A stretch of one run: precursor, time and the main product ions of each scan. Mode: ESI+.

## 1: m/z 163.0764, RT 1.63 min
{"masses": [163.0776,84.9587,105.0341,102.9715,113.9630,106.0385,145.0190,103.0743,112.0052,153.0544,86.9725,100.9936,118.9405,133.9727,146.9755,79.0525,105.0070,103.0371], "heights": [100,82,52,29,21,20,19,13,13,13,12,12,10,10,10,10,8,6]}

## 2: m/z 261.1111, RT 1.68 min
{"masses": [261.1140,214.1444,172.9905,145.0741,191.0012,84.9607,190.0638,118.9415,184.1300,242.0975,216.1143,223.0439,77.0360,112.9902,132.1023,158.0383,223.1409,100.0372], "heights": [100,31,26,25,25,23,22,21,19,19,18,17,15,14,14,14,14,13]}

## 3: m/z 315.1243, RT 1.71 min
{"masses": [149.0607,105.0341,150.0631,149.0316,188.9475,167.0738,88.1073,97.0840,151.0658,313.1105,136.9962,313.0412,261.1114,136.0539,166.1078,181.9852,297.1602,280.1186], "heights": [100,19,11,3,1,1,1,1,1,1,1,1,1,1,1,1,1,1]}

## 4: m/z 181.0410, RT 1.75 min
{"masses": [159.9679,97.9687,113.9641,141.9602,163.0304,157.9760,177.9738,153.0137,123.0301,131.9808,112.9895,164.9913,129.9820,112.0878,146.9097,165.1113,97.0530,93.0693], "heights": [100,72,51,41,34,21,20,17,16,15,15,14,14,13,13,13,12,11]}

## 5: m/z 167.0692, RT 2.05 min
{"masses": [84.9591,167.0680,102.9674,120.9820,81.0721,123.0780,132.0458,128.9882,149.0623,124.0834,139.0383,148.9748,108.0459,105.0332,127.0003,103.0526,163.0250,110.0338], "heights": [100,22,16,15,14,13,12,11,11,11,10,10,9,8,8,7,6,4]}

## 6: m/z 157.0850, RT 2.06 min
{"masses": [157.0841,111.9676,97.0673,95.9748,95.0172,149.0144,99.0189,134.0387,97.0300,127.9724,96.9961,139.0617,118.9424,93.0684,141.1848,140.9630], "heights": [100,17,16,12,10,10,9,9,9,9,8,7,7,6,6,5]}

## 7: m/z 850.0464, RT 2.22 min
{"masses": [808.0031,319.9142,808.9933,440.8467,675.9573,228.9159,693.3451,543.9625,584.4557,175.9904,546.8775,807.9246,482.9924,303.1491,288.0007,319.9397,481.4464,634.2604], "heights": [100,17,17,16,16,15,15,15,14,12,12,12,12,11,11,11,10,10]}

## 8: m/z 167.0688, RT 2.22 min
{"masses": [84.9597,143.9959,167.0695,149.0606,107.0838,143.0015,105.0728,151.1015,122.0525,95.0488,105.0235,120.9174], "heights": [100,25,14,12,10,8,8,8,7,7,6,6]}

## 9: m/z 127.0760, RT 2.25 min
{"masses": [84.9597,127.0725,109.0287,102.9714,99.0827,108.0428,85.0636,109.0712,114.0470,99.0043,85.0293,86.0619,111.0332,109.0515], "heights": [100,37,28,21,15,14,11,10,9,9,9,6,6,6]}

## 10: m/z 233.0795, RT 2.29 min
{"masses": [233.0816,84.9592,125.9882,143.9969,163.0287,181.0403,183.0147,127.0399,223.0470,113.9669,160.9906,208.9745,145.0202,147.0017,159.9741,137.0606,196.9845,213.0233], "heights": [100,41,24,15,15,13,7,7,7,6,6,6,6,5,5,4,4,4]}

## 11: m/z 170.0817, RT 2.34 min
{"masses": [170.0839,84.9614,144.0005,124.0738,151.0170,126.0523,146.0107,159.0305,82.0749,142.0860,80.0493,123.0825,110.9751,107.9614,125.0627,146.9931], "heights": [100,41,28,26,18,15,15,14,14,13,12,12,10,10,10,10]}

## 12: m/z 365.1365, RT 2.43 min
{"masses": [365.1371,233.0810,303.1259,191.0266,249.9698,300.1866,171.0328,321.1271,172.1103,157.0310,275.0626,157.0807,305.1081,234.0246,324.3260,330.1476,347.1632,174.0794], "heights": [100,12,9,8,7,7,6,6,6,6,6,6,6,5,5,5,5,5]}

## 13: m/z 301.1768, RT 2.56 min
{"masses": [301.1777,102.0918,299.1998,112.0877,172.0611,177.1414,116.0685,205.1380,299.1610,281.1568,196.0952,284.1529,84.0774,126.0538,169.0941,184.1732,283.1635,181.0509], "heights": [100,37,29,21,20,19,17,16,15,14,13,12,12,12,12,12,12,11]}

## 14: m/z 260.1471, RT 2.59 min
{"masses": [180.0914,171.0857,199.0645,217.0752,181.0546,107.0862,155.0382,132.1039,143.1060,84.0449,162.0820,173.0482,86.0974,125.0960,182.0896,85.0657,235.0854,141.0254], "heights": [100,56,15,13,8,7,6,6,6,5,5,5,5,5,4,4,4,4]}

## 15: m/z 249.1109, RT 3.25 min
{"masses": [249.1118,95.0862,154.1241,180.0742,207.1373,121.1005,204.0744,109.0666,86.0951,109.1013,153.0216,234.1469,149.0963,210.0935,247.1348,91.0536,228.1225,193.1630], "heights": [100,3,3,3,2,2,2,2,2,2,2,2,1,1,1,1,1,1]}

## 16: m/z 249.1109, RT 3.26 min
{"masses": [249.1102,154.1234,122.0305,139.1117,107.0840,115.0537,140.0903,247.1797,134.0153,113.0581,127.0550,173.1030,231.0880,84.0806,191.1085,207.0849,175.0791,190.0762], "heights": [100,26,22,20,17,13,12,11,10,10,10,10,10,10,9,9,9,9]}

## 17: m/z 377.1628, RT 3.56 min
{"masses": [258.1029,197.0842,160.9917,179.0038,206.0884,215.0235,259.1078,197.0110,105.0336,375.2817,149.0597,209.0671,295.0825,375.1787,375.2143,277.0746,99.0457,83.0849], "heights": [100,18,13,11,10,8,7,5,5,5,4,4,4,4,4,3,3,2]}

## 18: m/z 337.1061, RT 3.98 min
{"masses": [337.1062,335.2199,222.0769,130.0659,176.0722,320.2249,110.0613,209.0821,192.1061,292.2014,147.1168,223.1896,85.0655,168.1356,149.0600,297.0879,237.1479,170.0703], "heights": [100,45,5,4,4,3,2,2,2,2,2,2,2,2,2,1,1,1]}

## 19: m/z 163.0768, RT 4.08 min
{"masses": [105.0336,163.0747,84.9595,77.0369,159.0709,106.0303,80.9447,155.1084,79.0574,124.0763,119.0012,111.0412,95.0481,105.9945,121.0228,104.8915,137.0512], "heights": [100,72,11,10,7,6,6,6,5,5,5,5,4,4,4,3,2]}

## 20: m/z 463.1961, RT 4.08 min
{"masses": [463.1979,127.0760,149.0573,277.1745,233.0784,382.2412,349.1889,429.2510,461.2963,366.2204,243.0858,99.0447,256.1947,263.0798,341.1587,319.0994,461.3268,276.2094], "heights": [100,12,8,8,7,6,6,5,5,5,5,5,5,5,5,5,5,4]}

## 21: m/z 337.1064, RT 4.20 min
{"masses": [337.1066,335.2214,176.0723,211.0933,130.0698,131.0494,238.1169,212.1200,133.1044,135.0781,335.1849,136.0706,245.0701,310.0739,293.2014,141.0906,165.1353,218.1185], "heights": [100,17,6,4,4,2,2,2,2,2,2,2,2,2,2,2,1,1]}

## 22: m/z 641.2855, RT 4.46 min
{"masses": [641.2861,227.0611,227.1287,245.0708,263.0832,209.0499,301.0977,171.1052,453.1819,125.0981,471.1922,189.1119,228.1305,319.1014,639.3411,153.0218,246.0785,397.2250], "heights": [100,35,34,32,27,15,11,10,10,9,9,7,7,6,6,5,5,5]}

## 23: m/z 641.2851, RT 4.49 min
{"masses": [641.2850,227.1277,335.2161,639.3409,245.0681,125.0939,261.1273,149.0597,638.3471,227.0656,165.0222,170.1182,283.0863,301.0977,309.2079,437.7129,638.4100,295.2203], "heights": [100,43,36,20,18,17,15,15,14,14,13,13,12,12,11,11,11,11]}

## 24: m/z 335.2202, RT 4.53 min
{"masses": [335.2214,176.0716,130.0656,333.2098,171.1108,150.0626,292.1924,227.0014,81.0695,317.2151,316.2032,179.0700,291.1645,84.0822,175.1484,288.1504,136.0854,105.0316], "heights": [100,12,10,9,8,7,6,6,5,5,5,5,5,5,5,5,4,4]}

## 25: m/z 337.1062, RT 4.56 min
{"masses": [335.2219,337.1059,321.2519,81.0689,115.0546,195.1320,99.0799,222.0751,137.0893,313.0640,294.2080,130.0663,151.1476,207.0786,227.1465,257.2380,288.1626,290.1623], "heights": [100,56,5,3,3,3,2,2,2,2,2,2,2,2,2,2,2,2]}

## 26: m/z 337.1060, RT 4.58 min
{"masses": [337.1069,335.2217,195.0983,335.1861,290.1791,99.0807,222.0738,176.0720,107.0853,179.0263,218.1881,164.1128,133.1094,155.1080,156.9978,166.0698,106.0394,178.0786], "heights": [100,96,6,6,5,4,3,3,3,3,3,3,3,3,2,2,2,2]}

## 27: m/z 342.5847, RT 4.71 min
{"masses": [105.0335,149.0612,283.0273,77.0390,265.0164,285.0316,150.0632,150.9841,284.0247,239.0011,106.0363,267.0183,95.0503,132.9760,212.9852,194.9746,168.9968,204.9696], "heights": [100,58,33,10,8,7,6,6,6,5,5,4,4,4,3,3,3,3]}

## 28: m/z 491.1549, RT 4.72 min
{"masses": [334.0973,105.0337,149.0605,335.1004,160.9921,179.0025,197.0129,215.0245,475.1088,336.0943,150.0632,371.0826,77.0387,267.0547,106.0370,117.0016], "heights": [100,17,17,10,7,6,6,4,3,2,2,2,1,1,1,1]}

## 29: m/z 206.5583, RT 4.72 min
{"masses": [105.0337,197.0154,95.0510,179.0020,117.0020,106.0397,160.9962,150.1250,147.9852,141.0908,77.0386,198.0163,84.9611,149.1297,157.0165,204.9678,75.0246,195.0601], "heights": [100,17,16,13,7,7,5,5,4,3,3,3,2,2,2,2,2,2]}

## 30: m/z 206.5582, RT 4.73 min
{"masses": [105.0335,197.0134,106.0370,179.0022,160.9894,77.0377,195.0514,95.0493,81.0351,132.9729,184.0050,84.9592,177.1066,177.0436,204.0447,149.0644,154.9819,83.0463], "heights": [100,15,13,13,12,6,5,5,5,4,4,3,3,3,3,3,3,3]}

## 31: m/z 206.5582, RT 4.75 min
{"masses": [105.0346,179.0001,197.0146,94.0659,195.0508,106.0393,198.0140,196.1224,160.9926,111.1152,141.0927,166.9189,107.0596,189.0341,201.0779,203.0699,121.0075,189.1615], "heights": [100,18,16,16,10,8,6,5,5,4,4,4,4,3,3,3,3,3]}

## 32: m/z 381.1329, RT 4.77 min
{"masses": [381.1354,125.0984,379.2389,133.0995,97.0639,287.0712,365.3263,135.1184,157.1212,191.1466,363.3134,123.0382,312.7135,379.2021,128.1631,342.1427,81.0700,162.1295], "heights": [100,20,16,14,13,12,11,10,9,9,9,9,9,9,8,8,8,8]}

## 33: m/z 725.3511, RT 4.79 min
{"masses": [411.2364,412.2474,337.1071,411.1905,723.4290,121.1005,723.3609,204.0788,386.2585,201.1643,722.4120,395.1894,413.2404,678.3719,407.2669,179.0034,227.1277,317.6647], "heights": [100,12,12,5,4,3,3,3,3,3,3,2,2,2,2,2,2,2]}

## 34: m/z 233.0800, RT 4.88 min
{"masses": [233.0840,156.0066,105.0330,83.0833,81.0680,132.9752,149.0797,189.0635,82.0655,129.0178,122.0230,190.9934,179.0020,173.1594,179.1067,145.0733], "heights": [100,14,12,11,11,11,10,10,10,10,9,9,8,7,7,4]}

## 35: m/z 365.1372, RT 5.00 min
{"masses": [365.1384,363.2571,212.1398,327.1662,99.9201,159.1194,229.1601,184.0725,131.0386,120.0775,324.0896,149.0691,337.1425,135.0027,209.1189,310.1392,147.0848,181.0919], "heights": [100,11,6,6,5,5,5,4,4,4,4,4,4,4,4,4,4,4]}

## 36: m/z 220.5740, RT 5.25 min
{"masses": [105.0337,179.0018,160.9932,215.0292,77.0394,197.0143,150.9834,117.0002,106.0364,95.0524,148.9925,209.0291,145.0707,181.9733,167.9717,208.9670,164.9727,78.0413], "heights": [100,56,47,46,42,40,36,25,23,21,16,12,11,11,10,10,10,10]}

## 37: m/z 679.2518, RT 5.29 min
{"masses": [337.1068,365.1364,366.1423,338.1112,335.2228,337.0464,149.0597,133.0934,677.3870,337.2070,677.2956,184.0699,365.0554,125.0930,456.4807,676.4129,206.1268,339.1190], "heights": [100,61,14,13,3,3,2,2,2,2,1,1,1,1,1,1,1,1]}

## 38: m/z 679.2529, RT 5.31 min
{"masses": [337.1063,365.1367,366.1490,338.1130,676.3961,155.1030,676.8916,353.2056,339.1140,210.1150,677.4272,551.3040,184.0752,677.3099,175.1512,149.0619,157.0998,194.1169], "heights": [100,62,11,8,8,5,5,4,3,3,3,3,3,3,3,3,2,2]}

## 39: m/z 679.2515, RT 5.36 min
{"masses": [365.1375,337.1064,366.1410,337.2056,338.1112,319.1896,355.2143,676.4064,677.3973,367.1427,676.8991,676.3295,335.2225,184.0761,351.1916,320.1968,338.2093,163.0751], "heights": [100,60,27,17,11,8,6,6,5,4,4,4,3,3,3,3,2,2]}

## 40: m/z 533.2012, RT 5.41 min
{"masses": [362.1287,105.0337,163.0764,301.1103,503.1406,179.0024,160.9914,363.1324,197.0134,399.1108,215.0232,521.1494,504.1418,164.0804,381.1045,106.0366,77.0386,364.1270], "heights": [100,47,35,17,12,10,10,10,8,6,5,4,4,3,3,3,2,2]}

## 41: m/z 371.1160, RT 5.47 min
{"masses": [105.0338,163.0761,106.0364,164.0810,77.0383,95.0473,99.0809,341.0359,153.9917,313.0603,135.0803,165.0851,293.0271,135.1201,81.0333,145.0656,180.9975,91.0474], "heights": [100,62,9,7,7,3,3,2,2,2,2,1,1,1,1,1,1,1]}

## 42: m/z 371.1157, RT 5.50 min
{"masses": [105.0337,163.0773,164.0805,106.0374,77.0374,311.0565,317.0132,168.0071,194.0245,133.1015,151.1175,363.2616,369.1505,343.0216,136.9809,163.9874,111.1153,180.0150], "heights": [100,75,12,8,7,5,4,4,3,3,3,3,3,3,3,3,2,2]}

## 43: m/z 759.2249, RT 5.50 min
{"masses": [435.0892,179.0038,436.0874,197.0129,437.0868,399.1118,160.9922,163.0752,133.0871,319.0516,89.0577,215.0262,381.1085,417.0820,177.1130,99.0783,757.4496,117.0899], "heights": [100,43,37,31,28,25,25,22,19,16,14,14,14,11,9,7,7,7]}

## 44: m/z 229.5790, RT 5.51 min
{"masses": [105.0340,215.0255,179.0026,197.0107,160.9913,77.0362,106.0366,215.1216,195.0692,214.0979,209.0648,220.9951,112.9911,113.0551,195.9507,126.0536,129.9589,116.9946], "heights": [100,49,45,43,31,26,18,14,12,11,11,10,9,9,8,7,7,7]}

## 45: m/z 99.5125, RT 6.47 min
{"masses": [97.0083,88.0046,97.0305,87.0050,98.0109,78.9947], "heights": [100,46,22,16,10,4]}

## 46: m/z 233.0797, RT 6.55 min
{"masses": [233.0823,95.0866,109.9259,139.0105,187.1318,118.0700,175.0734,148.0731,231.0835,97.9915,153.9370,115.9642,132.9729,191.0716], "heights": [100,21,14,14,13,11,11,9,9,9,8,7,7,6]}

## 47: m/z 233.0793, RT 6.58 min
{"masses": [233.0815,106.0353,221.1473,125.0941,176.9866,116.9868,82.0655,215.0207,223.0731,134.9670,164.9282,190.0019], "heights": [100,11,11,9,9,9,8,8,7,6,6,5]}

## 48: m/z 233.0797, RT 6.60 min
{"masses": [233.0820,191.0272,192.9731,191.8670,132.9574,132.9767,133.9254,125.1362,190.2397], "heights": [100,16,13,12,11,10,10,10,7]}

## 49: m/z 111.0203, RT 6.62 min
{"masses": [97.0096,88.0047,106.0160,98.0083,78.9999,79.9964,83.9946,89.0016,101.0117,109.0157,105.0148,100.0152,97.1031], "heights": [100,61,47,16,12,9,9,8,7,7,6,6,2]}

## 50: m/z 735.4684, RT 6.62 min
{"masses": [735.4648,733.4561,184.0708,547.3620,123.0845,79.0534,247.0809,373.4583,677.5028,408.0374,548.3679,183.1035,188.1022,89.0599,356.1431,209.0786,732.3127,97.0997], "heights": [100,33,15,13,12,12,12,12,11,11,11,10,9,9,9,9,8,8]}

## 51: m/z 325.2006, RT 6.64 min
{"masses": [325.2002,97.1031,165.1725,121.1000,213.1872,105.0677,323.1821,103.0215,82.9450,203.8764,269.1385,153.0893,185.0911,139.0765,148.0038,315.1656,123.0875,123.1208], "heights": [100,14,9,8,8,8,7,7,6,6,6,6,6,6,6,5,5,5]}

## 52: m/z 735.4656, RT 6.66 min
{"masses": [735.4665,733.4518,184.0677,731.4370,227.1346,295.1890,438.2089,732.4640,235.0099,642.8008,207.1100,476.2771,486.3350,117.0904,411.1581,245.0721,173.0994,118.9846], "heights": [100,27,24,16,16,15,14,14,13,13,12,12,12,12,12,11,11,11]}

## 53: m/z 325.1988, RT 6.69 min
{"masses": [325.1984,131.0496,291.1513,175.1499,153.0702,138.0982,111.1187,105.0736,109.0636,82.9440,97.1003,133.0985,145.9713,147.1189,137.0940,167.0236,226.2165,309.2839], "heights": [100,7,7,7,6,6,6,6,6,5,5,5,5,5,5,4,4,4]}

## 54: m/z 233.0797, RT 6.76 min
{"masses": [233.0788,157.9933,135.0996,135.1149,219.8815,160.0302,110.1030,153.0929,231.2543,197.0170,172.0989,163.0331,152.9360,188.9818,209.9748], "heights": [100,21,17,14,13,13,13,13,12,11,10,10,9,9,5]}

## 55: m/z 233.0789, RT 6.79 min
{"masses": [233.0815,114.9572,175.0744,149.9561,116.9686,169.0039,199.0290,92.9020,101.0550,198.9978,174.0714,151.9394,160.9942,98.9755,117.9619], "heights": [100,12,11,10,10,8,8,8,8,7,7,6,5,5,5]}

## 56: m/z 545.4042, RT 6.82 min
{"masses": [545.4069,487.3010,431.2373,375.1694,319.1109,263.0508,432.2394,307.2625,337.1092,488.2962,183.0778,509.2763,97.0980,376.1956,77.0193,177.1097,141.0699,409.2254], "heights": [100,31,18,15,13,13,11,10,9,8,5,5,4,4,3,3,3,3]}

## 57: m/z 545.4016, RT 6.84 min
{"masses": [545.4034,487.3005,263.0482,319.1102,431.2349,375.1752,432.2423,376.1768,307.2680,187.1129,280.2618,337.1048,543.3800,83.0501,543.3381,265.0728,531.6490,147.1232], "heights": [100,56,37,31,29,28,19,11,9,9,8,8,7,7,7,6,6,6]}

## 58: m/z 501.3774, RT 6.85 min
{"masses": [501.3765,499.3957,311.2668,499.3411,481.3552,245.1535,487.3213,178.1226,284.0894,499.2735,109.1008,249.2473,375.1942,237.1132,192.1367,179.1043,188.1144,133.9744], "heights": [100,9,8,7,6,5,4,4,4,4,4,4,4,4,4,4,4,4]}

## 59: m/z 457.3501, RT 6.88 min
{"masses": [457.3510,271.1548,149.0614,455.2996,165.0698,233.0667,239.1520,191.1213,123.0430,289.2281,119.0211,301.2560,441.3243,220.0140,215.0202,121.0995,165.0541,231.2048], "heights": [100,8,7,7,5,5,5,4,4,4,4,4,4,4,4,4,4,4]}

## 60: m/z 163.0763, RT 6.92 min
{"masses": [105.0346,163.0766,77.0376,117.9725,120.0792,112.9463,133.9661,75.9456,135.0791,150.9550,136.0394,124.0908,103.9383,110.9750,120.9956,129.0017], "heights": [100,87,36,29,28,24,22,22,20,20,17,15,14,13,11,6]}

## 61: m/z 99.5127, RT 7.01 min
{"masses": [97.0096,88.0042,78.9988,88.0349,89.0016,97.0865,88.0801,98.0052], "heights": [100,31,18,10,10,9,8,7]}

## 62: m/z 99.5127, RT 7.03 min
{"masses": [88.0052,97.0101,98.0086,89.0004,78.9978,79.9945,95.0928,96.9882], "heights": [100,80,34,18,11,10,8,7]}

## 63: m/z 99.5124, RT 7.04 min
{"masses": [97.0098,88.0049,98.0058,89.0004,88.9923,79.9969,96.0080,78.9980,80.9965,97.1085], "heights": [100,53,12,8,6,6,5,5,4,3]}

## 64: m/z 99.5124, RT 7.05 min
{"masses": [97.0087,88.0038,98.0082,89.0014,78.9971,87.0092,90.0017,88.0578,96.0137], "heights": [100,59,38,15,12,9,9,8,8]}

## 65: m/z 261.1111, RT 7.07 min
{"masses": [261.1118,228.8948,233.8974,234.8815,132.1057,151.0800,175.1528,192.8735,191.9618,95.0875,239.0994,115.0714,256.9068], "heights": [100,13,10,10,9,8,8,7,7,6,5,4,4]}

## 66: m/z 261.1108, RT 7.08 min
{"masses": [237.9025,222.8652,116.9728,130.9915,257.0643,140.9777,257.9021,187.0048,109.0971], "heights": [100,55,54,51,51,29,28,25,22]}

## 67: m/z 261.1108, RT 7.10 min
{"masses": [261.1140,118.9664,157.9868,99.9891,212.8838,137.1344,233.8960,111.9295,219.0130,220.8882,243.8818,217.8658], "heights": [100,23,14,13,13,13,11,10,10,10,8,7]}

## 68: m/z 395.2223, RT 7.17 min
{"masses": [367.1985,349.1902,174.9920,331.1778,189.0077,131.0013,116.9732,142.9992,184.9857,368.2084,351.1831,158.9934,369.2020,140.9931,144.9977,332.1881,372.2090,313.1644], "heights": [100,79,53,47,40,36,34,31,31,31,30,29,24,22,21,20,20,19]}

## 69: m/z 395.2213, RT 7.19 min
{"masses": [349.1914,367.2018,331.1796,174.9905,313.1671,189.0054,351.1863,350.1918,368.2079,170.9949,176.9882,145.0146,181.0521,199.0043,142.9862,187.0254,333.1791,184.9889], "heights": [100,71,70,43,33,22,21,20,20,18,15,15,14,14,14,14,14,14]}

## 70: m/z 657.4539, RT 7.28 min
{"masses": [657.4563,654.3865,416.2517,115.0755,467.8144,299.1440,375.1989,655.4403,655.3231,467.3215,341.1836,204.8644,419.2294,207.1321,175.0969,246.1457,515.1842,119.0786], "heights": [100,12,5,5,4,4,4,4,4,3,3,3,3,3,3,3,3,3]}

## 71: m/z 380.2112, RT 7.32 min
{"masses": [189.0066,337.1656,174.9908,357.1952,339.1866,185.0131,152.9971,131.0005,203.0232,199.0268,143.0019,358.1957,176.9884,157.0160,341.1798,205.0146,170.9907,241.0740], "heights": [100,95,88,81,76,72,58,57,53,50,47,47,42,41,41,40,39,38]}

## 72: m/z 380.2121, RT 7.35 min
{"masses": [339.1830,189.0038,185.0117,199.0238,357.1989,203.0210,337.1711,181.0520,243.0543,340.1748,341.1773,187.0057,241.0755,183.0320,152.9971,297.1196,157.0098,209.0870], "heights": [100,74,70,64,59,56,45,32,29,26,26,25,24,24,23,23,23,22]}

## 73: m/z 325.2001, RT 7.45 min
{"masses": [325.1978,238.8862,261.8931,279.9090,281.9059,301.1699,217.8868,99.1154,175.1486,135.1167,251.2343,177.0903,182.1878,153.9934,275.2711,113.1142,209.0401,216.8932], "heights": [100,20,17,17,15,15,14,14,14,13,12,12,11,11,11,10,10,10]}

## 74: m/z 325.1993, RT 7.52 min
{"masses": [325.2010,263.8996,261.8963,279.9032,116.9730,204.8698,230.8701,243.8865,323.1058,163.1112,193.0942,139.0751,108.0855,307.1475,196.1031,83.0868,203.8597,284.9185], "heights": [100,26,24,24,17,15,15,14,14,13,12,12,12,12,11,11,11,10]}

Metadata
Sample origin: Homo sapiens
Instrument: maXis
Study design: Longitudinal fecal metabolomics of human infant stool samples collected at about months of age. The design is observational, with sample groups such as delivery mode (C-section or vaginal) and recent antibiotic use.
Treatment: antibiotic use within <1 week
Material: stool
Extract: 90% EtOH
Clinical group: born by C-section
Project: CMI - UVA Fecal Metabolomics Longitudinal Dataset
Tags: CMI, GNPS, Fecal, Metabolomics
Accession: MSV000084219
